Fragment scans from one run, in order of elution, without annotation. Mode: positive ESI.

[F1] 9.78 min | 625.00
peaks = [(267.121, 351), (327.143, 870), (383.205, 10000), (383.402, 409), (384.208, 2081), (434.256, 372), (515.262, 329)]

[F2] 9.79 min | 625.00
peaks = [(133.087, 352), (267.121, 359), (327.142, 823), (383.205, 10000), (383.402, 345), (384.208, 1902), (399.179, 335), (434.256, 691), (434.758, 300), (456.269, 503), (515.262, 595)]

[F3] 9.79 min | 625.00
peaks = [(133.087, 387), (201.047, 390), (267.122, 379), (279.094, 361), (327.142, 787), (383.204, 10000), (384.208, 1930), (399.178, 459), (434.255, 767), (434.758, 367), (456.269, 847), (456.771, 455), (478.282, 384), (515.262, 878)]

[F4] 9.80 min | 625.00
peaks = [(201.047, 448), (279.094, 465), (327.142, 794), (383.205, 10000), (384.209, 1793), (399.179, 588), (434.257, 813), (434.758, 378), (456.270, 1344), (456.772, 630), (478.282, 750), (478.785, 364), (515.262, 1130), (623.306, 391)]

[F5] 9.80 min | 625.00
peaks = [(201.047, 558), (279.094, 535), (327.142, 796), (383.205, 10000), (384.208, 1871), (399.179, 670), (434.257, 673), (456.270, 1580), (456.772, 718), (478.282, 1309), (478.785, 658), (500.295, 508), (515.262, 1124), (623.306, 445)]

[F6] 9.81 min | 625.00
peaks = [(201.047, 648), (279.094, 643), (327.142, 790), (371.147, 502), (383.204, 10000), (384.208, 1819), (399.179, 721), (456.269, 1394), (456.771, 687), (478.283, 1787), (478.785, 921), (500.296, 1020), (515.263, 1179), (623.304, 489)]

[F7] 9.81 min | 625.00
peaks = [(201.047, 668), (279.095, 726), (327.142, 814), (371.147, 709), (383.204, 10000), (384.208, 1874), (399.179, 684), (456.269, 1103), (478.281, 1887), (478.784, 975), (500.295, 1449), (500.797, 763), (515.262, 1248), (522.308, 643)]

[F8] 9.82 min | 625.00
peaks = [(201.047, 927), (279.095, 873), (327.142, 817), (371.151, 744), (383.204, 10000), (384.207, 1885), (411.094, 826), (456.270, 712), (478.282, 1847), (478.784, 898), (500.296, 1870), (500.796, 897), (515.262, 1586), (522.309, 1045)]

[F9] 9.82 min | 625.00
peaks = [(201.047, 1000), (279.094, 847), (327.141, 715), (371.153, 674), (383.205, 10000), (384.208, 1677), (411.094, 1478), (478.282, 1115), (478.784, 610), (500.296, 1743), (500.798, 917), (515.262, 2013), (522.309, 1442), (522.810, 668)]

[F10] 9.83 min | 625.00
peaks = [(201.047, 1051), (279.094, 1066), (327.142, 804), (382.247, 964), (383.204, 10000), (384.208, 1932), (411.094, 2422), (478.281, 775), (500.295, 1556), (515.262, 2817), (516.266, 766), (522.308, 1592), (522.811, 782), (544.321, 1057)]

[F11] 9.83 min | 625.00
peaks = [(201.047, 1121), (279.094, 1227), (281.051, 719), (327.143, 800), (382.246, 1537), (383.204, 10000), (384.208, 1777), (411.094, 3188), (412.095, 1003), (500.296, 1137), (515.262, 3274), (516.265, 783), (522.309, 1403), (544.321, 1081)]

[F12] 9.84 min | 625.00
peaks = [(201.047, 1448), (279.095, 1605), (281.052, 858), (382.247, 2084), (383.204, 10000), (384.208, 1877), (411.094, 3945), (412.095, 1390), (413.092, 814), (515.262, 3499), (516.265, 834), (522.308, 1135), (544.321, 1225), (566.334, 903)]

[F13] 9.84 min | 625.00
peaks = [(201.047, 1458), (279.094, 1642), (281.051, 958), (327.143, 834), (382.247, 2426), (383.204, 10000), (384.208, 1829), (385.257, 1055), (411.094, 3835), (412.094, 1281), (413.093, 974), (515.262, 2847), (544.320, 917), (566.335, 871)]

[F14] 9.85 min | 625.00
peaks = [(84.960, 872), (172.170, 1114), (201.047, 1493), (279.094, 1539), (281.052, 923), (319.222, 825), (382.246, 2030), (383.204, 10000), (384.208, 1873), (385.256, 1090), (411.094, 3860), (412.094, 1259), (515.262, 2512), (566.336, 808)]

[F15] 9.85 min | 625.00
peaks = [(84.960, 953), (160.077, 960), (172.170, 1178), (201.047, 1538), (279.094, 1603), (319.223, 1086), (327.143, 936), (382.247, 1656), (383.205, 10000), (384.208, 1708), (385.256, 1133), (411.094, 3499), (412.094, 1054), (515.262, 2107)]

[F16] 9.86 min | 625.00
peaks = [(84.960, 1006), (98.962, 787), (160.077, 974), (172.170, 1179), (201.047, 1772), (279.094, 1873), (319.223, 1068), (327.142, 891), (382.247, 947), (383.204, 10000), (384.208, 1924), (411.094, 3025), (412.095, 1102), (515.262, 2195)]

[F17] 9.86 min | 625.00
peaks = [(84.960, 1035), (98.962, 884), (160.076, 975), (172.170, 867), (201.047, 1906), (279.094, 1907), (319.223, 1174), (327.142, 894), (355.245, 719), (383.204, 10000), (384.207, 1796), (411.094, 2186), (412.094, 739), (515.262, 1967)]

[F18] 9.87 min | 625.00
peaks = [(84.960, 1162), (98.962, 889), (100.076, 805), (160.076, 1067), (201.047, 1990), (279.094, 2072), (319.223, 1213), (327.142, 1122), (355.246, 1393), (371.163, 772), (383.204, 10000), (384.208, 1895), (411.093, 1697), (515.262, 2012)]

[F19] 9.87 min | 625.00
peaks = [(84.960, 1317), (98.962, 999), (160.076, 1035), (201.047, 1991), (279.094, 2000), (319.222, 1334), (327.143, 1036), (355.246, 2120), (371.164, 891), (383.204, 10000), (384.207, 1660), (411.093, 989), (429.283, 881), (515.263, 2063)]

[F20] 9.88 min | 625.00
peaks = [(84.960, 1304), (98.962, 1018), (160.076, 1161), (201.047, 2174), (279.093, 2150), (319.223, 1442), (327.251, 920), (355.246, 2532), (371.163, 955), (383.204, 10000), (384.208, 1843), (429.283, 1285), (475.304, 960), (515.262, 1674)]

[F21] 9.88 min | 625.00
peaks = [(84.960, 1394), (98.962, 1219), (160.076, 1133), (201.048, 2441), (279.095, 2546), (319.222, 1515), (327.143, 1048), (327.252, 966), (355.246, 2808), (371.163, 1093), (383.204, 10000), (384.208, 1832), (429.281, 1880), (515.261, 1323)]

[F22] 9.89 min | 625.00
peaks = [(84.960, 1388), (98.962, 1340), (160.076, 1279), (201.047, 2435), (279.094, 2654), (319.224, 1732), (327.252, 1131), (355.246, 2507), (371.162, 1091), (383.205, 10000), (384.208, 1827), (429.282, 2089), (475.306, 1058), (515.262, 1114)]

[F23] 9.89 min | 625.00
peaks = [(84.960, 1584), (98.962, 1191), (100.076, 961), (160.076, 1326), (201.047, 2654), (279.094, 2847), (319.221, 2164), (327.250, 1171), (355.245, 1746), (371.163, 1232), (383.204, 10000), (384.208, 1869), (429.282, 1711), (475.305, 992)]

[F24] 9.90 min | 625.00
peaks = [(84.960, 1602), (98.961, 1260), (100.076, 989), (160.076, 1362), (201.047, 2642), (279.094, 2715), (319.221, 2003), (327.251, 1554), (355.246, 988), (371.162, 1223), (383.204, 10000), (384.207, 1801), (429.283, 1538), (475.305, 1109)]

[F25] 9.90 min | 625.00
peaks = [(84.960, 1631), (98.962, 1456), (100.076, 1073), (160.076, 1394), (201.047, 2944), (279.093, 2932), (319.223, 2010), (327.250, 2725), (371.162, 1349), (383.204, 10000), (384.207, 1741), (399.269, 1353), (429.283, 1046), (435.270, 1355)]

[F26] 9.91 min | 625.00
peaks = [(84.960, 1707), (98.962, 1499), (100.076, 1133), (160.076, 1581), (201.047, 3010), (279.093, 3018), (319.223, 2725), (327.250, 5288), (371.164, 1300), (383.204, 10000), (384.208, 1847), (399.271, 3042), (435.272, 1497), (475.306, 1121)]

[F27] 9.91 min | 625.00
peaks = [(84.959, 2003), (98.962, 1746), (160.076, 1698), (201.047, 3513), (279.095, 3779), (319.224, 3157), (327.250, 8682), (328.255, 1676), (371.164, 1376), (383.204, 10000), (384.208, 1810), (399.272, 5444), (435.273, 1498), (603.405, 1403)]

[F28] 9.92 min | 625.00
peaks = [(84.960, 1313), (98.962, 1432), (160.076, 1318), (201.047, 2773), (279.094, 2754), (319.222, 2524), (327.251, 10000), (328.254, 1709), (367.199, 1153), (383.203, 6885), (384.208, 1250), (399.271, 4883), (473.308, 1209), (603.404, 1304)]

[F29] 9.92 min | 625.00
peaks = [(84.960, 1053), (98.962, 856), (160.076, 928), (201.047, 1823), (279.093, 1971), (319.223, 1791), (324.327, 1329), (327.251, 10000), (328.254, 1770), (367.199, 1087), (383.205, 5322), (399.272, 4329), (400.275, 863), (603.407, 1052)]

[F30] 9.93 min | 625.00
peaks = [(98.962, 898), (160.076, 860), (201.047, 1627), (279.094, 1517), (319.222, 1843), (324.326, 1654), (327.251, 10000), (328.254, 1768), (367.199, 1246), (383.204, 4272), (384.207, 832), (399.271, 3259), (589.314, 932), (603.407, 1186)]

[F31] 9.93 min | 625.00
peaks = [(84.960, 985), (98.962, 908), (160.075, 830), (201.047, 1698), (279.094, 1823), (319.223, 1964), (324.326, 1918), (327.251, 10000), (328.254, 1676), (367.200, 1469), (383.204, 4504), (399.272, 2668), (589.313, 816), (603.406, 1356)]

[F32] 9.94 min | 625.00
peaks = [(84.960, 1151), (98.962, 1090), (105.070, 1116), (160.076, 1150), (201.047, 2412), (279.094, 2428), (319.223, 2717), (324.327, 2467), (327.251, 10000), (328.254, 1605), (367.199, 1628), (383.204, 5439), (399.272, 2075), (603.407, 1788)]

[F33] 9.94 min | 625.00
peaks = [(84.960, 1591), (105.070, 1943), (160.076, 1450), (201.047, 2432), (279.094, 2708), (319.223, 3677), (324.327, 2443), (327.251, 10000), (328.254, 1821), (367.200, 2422), (383.204, 6958), (399.273, 1542), (443.298, 3313), (603.408, 2544)]

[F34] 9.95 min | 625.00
peaks = [(84.960, 2223), (105.070, 3486), (201.046, 4043), (279.094, 3950), (319.223, 5610), (324.327, 2534), (327.251, 10000), (367.199, 2859), (383.204, 9473), (443.299, 7627), (504.268, 2544), (526.281, 2744), (548.295, 2225), (603.407, 3831)]

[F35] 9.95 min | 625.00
peaks = [(105.070, 3884), (201.047, 3630), (279.093, 4102), (319.223, 5132), (327.250, 6528), (371.276, 2839), (383.204, 8760), (443.297, 10000), (444.302, 2249), (504.269, 2437), (526.282, 3027), (548.293, 3201), (570.308, 2423), (603.408, 4036)]

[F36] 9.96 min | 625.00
peaks = [(105.070, 3430), (201.047, 2864), (279.094, 3372), (319.224, 4285), (327.252, 4497), (371.277, 4331), (383.205, 6729), (443.299, 10000), (444.302, 2219), (526.283, 3098), (548.296, 3401), (570.309, 2993), (592.321, 2303), (603.407, 3345)]

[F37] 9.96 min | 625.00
peaks = [(105.070, 4141), (201.047, 3455), (279.093, 3459), (319.224, 4497), (327.251, 3594), (371.277, 8462), (383.204, 7549), (443.298, 10000), (526.282, 2920), (548.295, 4082), (570.308, 3867), (570.810, 2444), (592.321, 3301), (603.407, 3643)]

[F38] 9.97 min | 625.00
peaks = [(105.070, 3479), (201.047, 2644), (279.094, 2783), (319.223, 2871), (324.327, 2664), (371.277, 10000), (383.205, 5811), (443.298, 6411), (487.324, 2954), (548.295, 2898), (570.308, 3330), (592.323, 3208), (603.407, 3137), (614.334, 2644)]

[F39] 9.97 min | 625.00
peaks = [(105.070, 2654), (201.047, 1918), (279.094, 1953), (319.223, 2072), (324.327, 4175), (371.278, 10000), (372.280, 1694), (383.205, 4116), (443.298, 2949), (487.324, 3574), (570.309, 1984), (592.321, 1919), (603.409, 2120), (614.334, 2058)]

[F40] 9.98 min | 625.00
peaks = [(105.070, 2351), (201.046, 2188), (279.094, 2001), (324.326, 6758), (339.158, 1956), (371.277, 10000), (372.280, 1954), (383.204, 3489), (487.324, 5059), (527.265, 1477), (529.363, 1543), (592.322, 1646), (603.407, 2008), (614.334, 1570)]

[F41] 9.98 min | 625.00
peaks = [(105.070, 2920), (201.047, 2042), (279.094, 1898), (324.327, 9727), (325.330, 2194), (339.158, 2893), (371.277, 10000), (372.281, 1948), (383.205, 3711), (487.324, 6729), (527.263, 2020), (529.364, 2200), (531.353, 1685), (603.408, 2007)]

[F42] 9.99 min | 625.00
peaks = [(105.070, 3113), (201.047, 1859), (279.094, 2030), (324.326, 10000), (325.329, 2048), (339.158, 3511), (371.277, 7275), (383.205, 3423), (487.325, 6084), (504.269, 1967), (526.281, 1936), (527.268, 2039), (529.364, 2396), (531.351, 3098)]

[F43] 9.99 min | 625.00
peaks = [(105.070, 5259), (201.047, 2355), (324.326, 10000), (339.158, 4956), (371.277, 5625), (383.205, 3728), (415.303, 2996), (487.324, 5464), (504.269, 3569), (526.282, 4016), (529.364, 2361), (531.351, 5884), (548.296, 3340), (570.309, 2861)]

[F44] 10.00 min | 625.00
peaks = [(105.070, 8164), (324.326, 8628), (339.158, 6758), (371.277, 3958), (383.204, 4214), (415.303, 6187), (487.324, 4309), (504.269, 5322), (526.282, 7256), (531.351, 10000), (548.296, 6987), (548.797, 4055), (570.309, 5571), (592.321, 3831)]

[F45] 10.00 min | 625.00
peaks = [(105.070, 9097), (324.326, 3911), (339.159, 6143), (415.303, 8398), (504.270, 5024), (526.282, 7368), (526.784, 4165), (531.351, 10000), (548.296, 7993), (548.798, 5024), (570.308, 7051), (570.810, 4329), (575.376, 4045), (592.322, 5381)]

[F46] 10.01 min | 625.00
peaks = [(105.070, 9556), (339.158, 5552), (415.303, 10000), (526.282, 6724), (526.784, 3801), (531.350, 8457), (548.295, 8813), (548.797, 5244), (570.308, 8447), (570.810, 5249), (575.377, 6338), (592.322, 7344), (592.823, 4478), (614.335, 5400)]

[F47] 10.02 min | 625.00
peaks = [(105.070, 9565), (339.158, 5044), (415.303, 10000), (526.282, 5083), (531.352, 6084), (548.296, 7373), (548.797, 4299), (570.309, 8765), (570.811, 5752), (575.377, 8413), (592.322, 7866), (592.823, 5068), (614.335, 6641), (614.837, 4021)]

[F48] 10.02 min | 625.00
peaks = [(105.070, 8413), (227.201, 4202), (339.158, 4390), (371.163, 3984), (415.303, 8496), (548.296, 5718), (570.308, 7510), (570.810, 4653), (575.377, 10000), (592.322, 7905), (592.824, 4893), (614.335, 6968), (614.836, 4397), (619.403, 4998)]

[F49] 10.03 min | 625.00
peaks = [(105.070, 7319), (227.201, 5430), (339.158, 4019), (371.163, 5117), (415.303, 7129), (548.295, 3970), (570.308, 5752), (570.810, 3599), (575.377, 10000), (592.322, 7202), (592.823, 4438), (614.334, 7065), (614.836, 4578), (619.403, 8394)]

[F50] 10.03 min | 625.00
peaks = [(105.070, 4788), (227.201, 4880), (339.158, 3157), (371.163, 4863), (415.303, 4158), (459.329, 4106), (570.308, 3262), (575.377, 7285), (592.322, 4351), (592.823, 2651), (614.335, 4910), (614.836, 3076), (619.403, 10000), (620.407, 3079)]

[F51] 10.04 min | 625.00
peaks = [(105.070, 2676), (201.047, 1725), (227.201, 5078), (339.158, 2668), (371.163, 4941), (383.204, 2340), (415.303, 2224), (459.329, 5381), (575.377, 4158), (592.322, 2228), (614.334, 2686), (614.837, 1774), (619.403, 10000), (620.406, 3035)]

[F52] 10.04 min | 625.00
peaks = [(105.070, 1819), (201.047, 1924), (227.201, 6016), (279.094, 1793), (339.158, 2106), (365.145, 1978), (371.163, 6216), (383.204, 2747), (459.329, 6733), (460.332, 1553), (575.376, 2412), (614.334, 1516), (619.402, 10000), (620.406, 3044)]

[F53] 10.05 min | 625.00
peaks = [(201.047, 2310), (227.201, 8145), (279.094, 2549), (339.158, 2281), (365.146, 2578), (371.163, 8296), (383.205, 3748), (391.283, 1888), (433.257, 1857), (459.329, 8872), (460.333, 1913), (503.356, 1787), (619.403, 10000), (620.406, 2991)]

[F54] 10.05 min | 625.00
peaks = [(201.047, 2822), (227.201, 8955), (279.093, 2949), (339.158, 1908), (365.146, 3127), (371.162, 10000), (372.165, 1733), (383.204, 4089), (391.283, 1903), (433.256, 2195), (459.329, 8291), (503.355, 3838), (619.403, 6587), (620.406, 2063)]

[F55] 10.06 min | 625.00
peaks = [(131.085, 1583), (201.047, 2690), (227.201, 8569), (279.095, 2844), (339.159, 1672), (365.146, 3201), (371.163, 10000), (372.166, 1740), (383.204, 4387), (391.281, 1813), (433.257, 2649), (459.329, 5874), (503.355, 5698), (619.401, 3401)]

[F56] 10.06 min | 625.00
peaks = [(98.962, 1665), (131.086, 1802), (201.047, 2708), (227.201, 7905), (279.094, 2952), (365.146, 2759), (371.163, 10000), (372.166, 1770), (383.205, 4409), (433.256, 2258), (459.329, 3850), (477.284, 1685), (503.356, 6880), (527.262, 2427)]

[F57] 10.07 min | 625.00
peaks = [(98.962, 1963), (201.047, 3657), (227.201, 7192), (279.094, 3357), (365.146, 3025), (371.163, 10000), (383.205, 4895), (433.258, 2263), (459.328, 2078), (477.284, 2026), (503.355, 7573), (504.357, 1962), (527.262, 4021), (547.381, 2324)]

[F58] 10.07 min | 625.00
peaks = [(98.962, 1851), (131.086, 1887), (201.047, 3340), (227.201, 6572), (279.093, 3337), (365.146, 2888), (371.163, 10000), (383.204, 5112), (433.257, 1874), (477.283, 2769), (503.356, 7104), (527.262, 5845), (547.381, 3933), (551.284, 1964)]

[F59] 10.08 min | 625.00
peaks = [(201.047, 3689), (227.201, 5469), (279.094, 3616), (346.347, 2239), (359.256, 2074), (365.146, 3140), (371.163, 10000), (383.205, 5317), (473.344, 1992), (477.283, 3613), (503.355, 5586), (527.262, 7642), (528.266, 2272), (547.382, 6050)]

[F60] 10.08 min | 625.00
peaks = [(98.962, 2078), (201.047, 3430), (227.201, 4683), (279.094, 3630), (346.347, 2230), (359.255, 2141), (365.146, 3074), (371.163, 10000), (383.204, 5112), (477.283, 3828), (503.354, 3376), (527.262, 8086), (528.266, 2277), (547.381, 7070)]

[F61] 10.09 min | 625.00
peaks = [(201.047, 3704), (227.200, 3896), (279.094, 3535), (346.347, 2803), (359.255, 2261), (365.146, 3303), (371.163, 10000), (383.204, 5063), (443.207, 2576), (477.283, 4375), (527.262, 9629), (528.265, 2413), (547.381, 7085), (591.408, 3752)]

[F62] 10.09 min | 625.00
peaks = [(98.962, 2164), (201.046, 2942), (227.201, 2568), (279.094, 3301), (346.347, 2756), (365.146, 2976), (371.163, 9609), (383.204, 4265), (443.207, 2866), (477.282, 4663), (527.262, 10000), (528.265, 2788), (547.380, 5195), (591.407, 4463)]

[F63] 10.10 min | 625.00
peaks = [(98.962, 1782), (201.047, 3030), (279.094, 3154), (346.348, 2020), (365.146, 2366), (371.163, 7837), (383.204, 3660), (429.318, 1718), (443.206, 2861), (477.284, 3723), (527.262, 10000), (528.266, 2771), (547.381, 2974), (591.407, 4392)]

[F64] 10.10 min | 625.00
peaks = [(98.961, 1497), (201.047, 2316), (279.094, 2369), (346.348, 1630), (365.146, 1995), (371.163, 6768), (383.204, 2981), (429.320, 1414), (443.208, 2839), (477.283, 2756), (527.262, 10000), (528.265, 2822), (547.382, 1464), (591.407, 3396)]

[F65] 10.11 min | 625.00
peaks = [(98.962, 1180), (201.047, 2062), (279.094, 1829), (341.267, 1245), (346.348, 1313), (365.147, 1815), (371.163, 5400), (383.205, 2371), (443.207, 2549), (477.283, 1919), (521.309, 1289), (527.262, 10000), (528.266, 2661), (591.407, 2220)]

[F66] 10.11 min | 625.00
peaks = [(98.962, 1266), (201.047, 1896), (279.094, 2078), (341.267, 1209), (365.147, 1788), (371.163, 5181), (383.204, 2505), (443.207, 2622), (477.283, 1495), (521.308, 1483), (527.262, 10000), (528.265, 2856), (551.284, 1100), (591.407, 1548)]

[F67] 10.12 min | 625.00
peaks = [(98.962, 1185), (201.047, 1970), (279.094, 2100), (341.267, 1033), (365.147, 1742), (371.163, 5156), (383.204, 2495), (443.207, 2462), (473.345, 1060), (477.283, 1194), (521.309, 1768), (527.262, 10000), (528.265, 2676), (591.407, 982)]

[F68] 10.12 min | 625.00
peaks = [(98.962, 1307), (201.047, 2001), (279.094, 2234), (341.267, 1417), (365.145, 1796), (371.163, 5264), (375.250, 1300), (383.205, 2605), (419.276, 1094), (443.206, 2529), (473.345, 1102), (521.309, 1741), (527.262, 10000), (528.265, 2891)]

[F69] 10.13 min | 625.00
peaks = [(98.962, 1451), (201.047, 2202), (279.094, 2178), (341.266, 1654), (365.147, 2109), (371.163, 5659), (375.251, 2217), (383.204, 2854), (419.277, 1614), (443.207, 2485), (473.344, 1254), (521.309, 1835), (527.262, 10000), (528.265, 2612)]

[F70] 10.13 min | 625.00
peaks = [(84.960, 1262), (98.962, 1658), (201.046, 2307), (279.095, 2664), (341.266, 1506), (365.146, 2153), (371.164, 6519), (375.251, 2964), (383.204, 2759), (419.277, 1757), (443.207, 2722), (521.309, 1968), (527.262, 10000), (528.266, 2390)]

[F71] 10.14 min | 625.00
peaks = [(98.962, 1730), (201.046, 2463), (279.094, 2517), (341.266, 1520), (365.146, 2448), (371.163, 7173), (375.251, 3843), (383.204, 2908), (419.278, 2123), (443.206, 2198), (521.309, 1821), (527.262, 10000), (528.265, 2646), (565.336, 1376)]

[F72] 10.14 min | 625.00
peaks = [(98.961, 1823), (201.047, 2705), (279.094, 3015), (365.146, 2705), (371.163, 8027), (372.167, 1473), (375.251, 5054), (383.204, 3154), (419.278, 2151), (443.205, 1896), (521.310, 1499), (527.261, 10000), (528.265, 2786), (565.335, 1561)]

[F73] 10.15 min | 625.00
peaks = [(98.962, 2030), (201.047, 2998), (279.094, 2852), (365.146, 2991), (371.163, 8672), (372.167, 1465), (375.251, 5889), (383.205, 3555), (419.277, 2393), (463.305, 1743), (517.371, 1515), (527.262, 10000), (528.266, 2769), (565.335, 1708)]

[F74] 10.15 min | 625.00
peaks = [(84.960, 1450), (98.962, 1971), (201.047, 2969), (242.249, 1533), (279.094, 3271), (365.147, 2986), (371.163, 8540), (375.251, 6377), (383.205, 3330), (419.278, 2634), (463.304, 1937), (527.262, 10000), (528.266, 2798), (565.334, 1595)]

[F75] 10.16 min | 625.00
peaks = [(98.962, 2100), (201.046, 2917), (242.248, 1824), (279.094, 2988), (365.147, 3079), (371.163, 8906), (372.166, 1642), (375.251, 6758), (383.205, 3367), (419.277, 3157), (463.302, 2152), (527.261, 10000), (528.266, 2734), (565.335, 1626)]

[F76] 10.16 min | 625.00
peaks = [(98.962, 2006), (201.047, 2966), (242.248, 2108), (279.094, 3320), (365.147, 3311), (371.163, 9731), (372.168, 1722), (375.251, 7808), (383.205, 3730), (419.277, 4492), (463.304, 2996), (527.262, 10000), (528.265, 2769), (561.398, 1635)]

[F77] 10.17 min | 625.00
peaks = [(98.962, 2494), (160.076, 1719), (201.046, 4231), (242.248, 2024), (279.093, 4260), (365.145, 3191), (371.163, 10000), (372.167, 1729), (375.250, 7617), (383.204, 3796), (419.277, 6587), (463.303, 3074), (527.262, 9409), (528.265, 2345)]

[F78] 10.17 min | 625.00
peaks = [(98.962, 2742), (201.046, 3389), (279.094, 3792), (365.145, 3259), (371.163, 9766), (375.251, 7983), (383.204, 4536), (419.278, 10000), (420.280, 2212), (463.303, 3872), (507.328, 2284), (527.261, 8765), (528.266, 2386), (615.315, 2130)]

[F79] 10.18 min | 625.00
peaks = [(98.962, 2322), (201.047, 3386), (279.094, 3828), (365.146, 2461), (371.163, 7651), (375.252, 5303), (383.205, 5908), (419.277, 10000), (420.280, 2310), (463.303, 3225), (507.328, 2159), (527.261, 5938), (528.264, 1716), (615.315, 2289)]

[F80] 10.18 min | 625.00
peaks = [(98.962, 1862), (201.047, 2466), (279.094, 2664), (365.146, 1687), (371.163, 5620), (375.251, 3342), (383.204, 2852), (419.277, 10000), (420.280, 2299), (463.304, 2686), (507.329, 1990), (527.262, 5635), (528.266, 1510), (615.313, 2064)]

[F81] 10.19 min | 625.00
peaks = [(98.962, 1627), (201.047, 2327), (279.094, 2566), (365.146, 1356), (371.164, 4580), (375.252, 2419), (383.205, 2556), (419.278, 10000), (420.280, 2341), (463.303, 2732), (507.328, 2032), (527.262, 6196), (528.265, 1663), (615.315, 2084)]

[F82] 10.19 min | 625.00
peaks = [(98.961, 1758), (201.047, 2069), (279.094, 2168), (371.164, 3743), (375.251, 1740), (383.205, 2527), (419.277, 10000), (420.281, 2224), (463.303, 3252), (507.329, 2218), (527.262, 7153), (528.265, 1792), (551.355, 1289), (615.315, 1958)]

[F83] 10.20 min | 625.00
peaks = [(98.962, 1495), (201.047, 1984), (279.094, 1819), (371.164, 2881), (375.251, 1323), (383.204, 1976), (419.277, 10000), (420.281, 2351), (463.304, 4307), (507.330, 2100), (527.263, 6670), (528.266, 1869), (551.357, 1281), (615.316, 1575)]

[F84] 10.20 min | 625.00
peaks = [(98.962, 1395), (201.047, 1820), (279.094, 2096), (371.166, 2783), (383.204, 2007), (419.277, 10000), (420.280, 2329), (463.303, 5601), (464.307, 1338), (507.329, 2142), (527.262, 6748), (528.265, 1808), (551.355, 1359), (615.316, 1327)]

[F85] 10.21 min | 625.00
peaks = [(98.962, 1443), (201.047, 2173), (279.094, 2238), (371.167, 2588), (383.204, 2219), (419.277, 10000), (420.281, 2275), (463.303, 7676), (464.307, 1749), (507.330, 2417), (527.262, 6045), (528.266, 1721), (551.354, 1646), (615.315, 1383)]

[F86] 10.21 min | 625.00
peaks = [(98.962, 1772), (201.047, 2278), (279.094, 2537), (371.168, 2673), (383.204, 2384), (419.277, 9775), (420.281, 2340), (463.303, 10000), (464.307, 2517), (507.329, 3035), (527.262, 5234), (528.266, 1412), (551.356, 1854), (595.380, 1316)]

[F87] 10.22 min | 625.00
peaks = [(98.962, 1571), (201.047, 1781), (279.094, 2120), (371.166, 1489), (383.205, 2057), (419.277, 6733), (420.281, 1584), (463.303, 10000), (464.307, 2456), (507.330, 3357), (527.262, 3159), (551.357, 1686), (595.383, 1290), (615.315, 1099)]

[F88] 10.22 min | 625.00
peaks = [(98.961, 1135), (201.047, 1606), (279.094, 1716), (371.167, 1285), (383.205, 1644), (419.277, 4744), (420.281, 1065), (463.303, 10000), (464.306, 2261), (507.329, 4084), (508.334, 984), (527.262, 2627), (551.357, 1599), (595.382, 1225)]

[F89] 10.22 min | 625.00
peaks = [(98.961, 1098), (201.047, 1688), (279.094, 1707), (371.169, 1270), (383.204, 1516), (397.220, 1077), (419.277, 3328), (463.303, 10000), (464.307, 2529), (507.329, 5337), (508.334, 1365), (527.263, 2318), (551.356, 1736), (595.381, 1223)]

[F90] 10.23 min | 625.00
peaks = [(98.962, 1176), (201.047, 1403), (279.094, 1562), (371.168, 1006), (383.204, 1498), (397.221, 1306), (419.278, 2637), (463.303, 10000), (464.306, 2388), (507.330, 6616), (508.333, 1827), (527.262, 2111), (551.356, 2329), (595.381, 1410)]

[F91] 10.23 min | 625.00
peaks = [(98.962, 1187), (201.047, 1688), (279.094, 1572), (383.205, 1641), (397.220, 1757), (419.278, 2229), (463.303, 10000), (464.306, 2474), (467.205, 1021), (507.329, 8208), (508.332, 1980), (527.263, 2029), (551.356, 3467), (595.381, 1503)]

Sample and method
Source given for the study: cover crops
Method: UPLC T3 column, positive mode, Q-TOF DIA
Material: root exudate
Setting: hydroponic
Dataset: CoverCrop RootExudates LCMS/MS DIA
